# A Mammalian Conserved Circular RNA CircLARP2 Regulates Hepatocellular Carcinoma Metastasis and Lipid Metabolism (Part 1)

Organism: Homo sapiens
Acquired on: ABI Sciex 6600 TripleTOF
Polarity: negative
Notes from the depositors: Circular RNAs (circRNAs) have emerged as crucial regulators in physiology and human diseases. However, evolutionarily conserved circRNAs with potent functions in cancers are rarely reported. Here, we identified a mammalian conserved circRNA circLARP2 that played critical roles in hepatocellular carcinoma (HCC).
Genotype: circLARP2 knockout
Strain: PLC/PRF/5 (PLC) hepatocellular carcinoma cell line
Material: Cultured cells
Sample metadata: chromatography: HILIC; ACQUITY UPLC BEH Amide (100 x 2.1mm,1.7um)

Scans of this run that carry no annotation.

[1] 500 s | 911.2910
strong (>30%): 911.2802 827.2717 485.1562 341.1102
medium (5-30%): 323.1025 425.1267 467.1375 748.1319 828.2662 851.2146 565.0412 668.1453 828.2905 161.0431

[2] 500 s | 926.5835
strong (>30%): 194.9470 646.1627 926.5717 744.1594 744.1248 829.2290 280.0351
medium (5-30%): 176.9395 378.0110 78.9601 96.9701 543.0643 561.0635 726.1278

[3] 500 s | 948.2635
strong (>30%): 948.2670
medium (5-30%): 565.0546 748.1011 766.0984 194.9451 583.0452 583.0723 744.1478 764.9398 766.1334 926.5931 216.9326 280.0422 764.9670

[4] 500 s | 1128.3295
strong (>30%): 1128.3177
weak (<5%): 929.3025 1110.3129 96.9729 869.2529 911.3015 948.2540 1124.7805 1125.7751

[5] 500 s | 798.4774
strong (>30%): 780.4893

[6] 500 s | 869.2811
strong (>30%): 869.2736
weak (<5%): 485.1532 707.2109 866.5250 179.0484 323.1050 383.1232 798.4805 827.2556

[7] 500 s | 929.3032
strong (>30%): 869.2902 911.2802 827.2717
medium (5-30%): 485.1439 341.1128 912.2943 870.2640 323.0949 870.2889
weak (<5%): 113.0238 280.0445 413.1169 647.2061 746.0541

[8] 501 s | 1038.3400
strong (>30%): 937.2911 929.3068 937.2610 842.1134
medium (5-30%): 306.0427 811.2368 855.2410 869.2819 485.1439 672.2048 827.2879 835.2770 842.0808 842.1257

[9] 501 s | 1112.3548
strong (>30%): 929.2725 1014.2910
medium (5-30%): 911.2717 929.1954 869.2943 1038.3149 746.1462 869.2695 911.1827 911.3184 930.2880 930.3223 1014.3312 1038.3602

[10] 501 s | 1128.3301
strong (>30%): 1128.3224
weak (<5%): 929.2811 911.2675 1110.3035 1124.7947 827.2919 869.2861 911.3226 929.2383 1036.9254 1112.3318 1125.7516

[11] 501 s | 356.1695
strong (>30%): 131.0872 134.0560 96.9715 173.1065
medium (5-30%): 78.9601 131.0937

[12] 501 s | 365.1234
strong (>30%): 78.9563 59.0136 96.9687 131.0776 182.0543

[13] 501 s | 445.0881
strong (>30%): 78.9601
medium (5-30%): 262.0266 96.9646 96.9784 128.0388 158.9176 168.0397 172.9364 202.9417 282.1106 410.1949 410.2091

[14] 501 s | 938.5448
strong (>30%): 938.5351
medium (5-30%): 78.9601 176.9339 916.4798 920.2398

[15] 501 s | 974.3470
strong (>30%): 811.2250 628.1595 914.2819 914.3329
medium (5-30%): 731.2449 672.1868 855.2742 938.5308 974.3585 242.0781 306.0477 425.0573 425.0776 426.0225

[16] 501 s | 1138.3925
strong (>30%): 1138.3844
medium (5-30%): 811.1890 811.2250 96.9660 811.2531 914.3074 1078.2694 1120.3790 1134.8031

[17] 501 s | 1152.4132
strong (>30%): 1152.4083
medium (5-30%): 96.9701 194.9392 1054.2229 1138.3417 1148.7668 1148.8287 1148.8621

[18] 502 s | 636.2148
strong (>30%): 168.0416 242.0824 59.0136 179.0560 323.1026 341.1025 383.1316 96.9729 301.1023 323.0875 434.1409 538.1736
medium (5-30%): 161.0467 249.0137

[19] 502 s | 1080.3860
strong (>30%): 1080.3976
weak (<5%): 280.0423 988.3209 1076.9918 96.9660 242.0737 897.1977 898.2081 1062.0938 1062.2632 1062.3411

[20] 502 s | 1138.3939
strong (>30%): 1138.3796
medium (5-30%): 1080.3792 1041.2196 1120.3696
weak (<5%): 96.9660 194.9314 194.9549 280.0352 858.1572 927.1794 955.1163 956.1023 958.2759 1018.2825

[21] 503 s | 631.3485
strong (>30%): 631.3437
medium (5-30%): 587.3044 271.1041 384.1967 74.0084 96.9674 265.0490 428.2034 569.3013 613.3058
weak (<5%): 78.9563 86.0210 120.0076 122.9843

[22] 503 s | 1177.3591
strong (>30%): 1177.3459 994.2933
medium (5-30%): 811.2211 628.1455 96.9660 176.9339 194.9451 587.3078 607.6573 631.3296 631.3613 811.1970 994.1782 995.2861

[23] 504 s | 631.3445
strong (>30%): 631.3472
medium (5-30%): 587.3044 113.0313 428.2063 447.9955 587.3316 384.1912 448.0163 498.2707 569.2778 569.3248 613.3128
weak (<5%): 78.9613 96.9687

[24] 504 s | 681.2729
strong (>30%): 681.2703 306.0747 216.9306 314.8987 399.9913
medium (5-30%): 497.9602 176.9339 194.9451 198.9164 261.1379 272.0860 280.0352 304.0574 334.8434

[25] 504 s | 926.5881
strong (>30%): 744.1442 194.9432 646.1629 829.2252 280.0352 561.0770
medium (5-30%): 378.0138 96.9674 176.9283 359.9980 628.1490 726.1356 867.1706 463.0921

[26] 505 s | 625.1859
strong (>30%): 625.1769
medium (5-30%): 179.0617 304.0623 59.0190 125.0279 161.0539 263.0808 306.0896 323.0876 434.1323 503.1538 515.1607 96.9688 101.0272

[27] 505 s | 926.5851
strong (>30%): 926.5851 194.9452 744.1560
medium (5-30%): 646.1631 829.2376 280.0400 378.0085 176.9359 561.0605 561.0805 628.1668 726.1359 463.1044 646.1345

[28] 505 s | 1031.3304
strong (>30%): 1031.3185
weak (<5%): 926.5723 926.5936 971.1465 994.8919 194.9413 849.0929 994.7234 1028.0720 96.9660 194.9530 280.0282 463.0923 482.9462

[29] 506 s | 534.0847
strong (>30%): 131.0342 175.0234 73.0313 78.9564 113.0238 476.0663 72.9905 101.0244 114.9998 157.0103 158.9229 168.0416 277.0430 323.0244

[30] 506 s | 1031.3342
strong (>30%): 1031.3320
weak (<5%): 971.1859 194.9373 788.1042 1028.0631 402.9843 930.3143 971.1290 971.2910 994.6836 994.8653 995.6721 995.7076 1028.0901
